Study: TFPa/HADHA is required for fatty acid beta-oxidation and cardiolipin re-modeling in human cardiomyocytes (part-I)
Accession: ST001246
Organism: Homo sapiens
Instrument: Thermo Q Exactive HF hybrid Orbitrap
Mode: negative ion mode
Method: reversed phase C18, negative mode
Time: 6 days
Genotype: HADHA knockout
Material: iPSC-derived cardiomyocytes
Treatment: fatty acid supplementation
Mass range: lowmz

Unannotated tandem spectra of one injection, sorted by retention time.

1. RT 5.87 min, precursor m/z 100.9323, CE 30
     peak_mz      rel_int
      93.856            1
     100.932          100

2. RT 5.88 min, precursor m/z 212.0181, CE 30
     peak_mz      rel_int
      92.049           28
     134.027            5
     136.043           22
     141.001           34
     146.097           44
     148.112          100
     156.012           23

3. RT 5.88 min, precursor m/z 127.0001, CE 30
     peak_mz      rel_int
      91.683           93
      94.648           94
      99.736           90
     108.959          100

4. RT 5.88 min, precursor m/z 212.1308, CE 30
     peak_mz      rel_int
      92.049           30
     136.043           20
     141.000           30
     146.097           46
     148.112          100
     156.012           23

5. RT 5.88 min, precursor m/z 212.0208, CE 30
     peak_mz      rel_int
      92.049           25
     134.027            6
     136.043           25
     141.001           28
     146.096           48
     148.112          100
     156.011           21

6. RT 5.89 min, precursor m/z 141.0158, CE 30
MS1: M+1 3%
     peak_mz      rel_int
      74.971           20
     118.993           26
     141.019          100

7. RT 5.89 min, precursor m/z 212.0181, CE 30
     peak_mz      rel_int
      92.049           29
     134.027            7
     136.043           22
     141.000           35
     146.097           48
     148.112          100
     156.011           21

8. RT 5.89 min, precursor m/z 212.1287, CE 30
     peak_mz      rel_int
      92.049           30
     136.043           21
     141.000           26
     146.097           45
     148.112          100
     156.011           19

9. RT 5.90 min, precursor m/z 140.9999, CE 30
     peak_mz      rel_int
      74.344           90
      80.321          100
     100.697          100
     101.397           88

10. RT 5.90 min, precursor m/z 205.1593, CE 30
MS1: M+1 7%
     peak_mz      rel_int
      87.933            1
      98.127            1
     114.115            1
     150.952            1
     162.893            3
     205.159          100

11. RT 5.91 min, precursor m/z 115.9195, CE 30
     peak_mz      rel_int
      88.864           14
      89.013           78
      89.986           14
     115.920          100

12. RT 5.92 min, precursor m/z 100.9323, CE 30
     peak_mz      rel_int
      99.925           81
     100.932          100
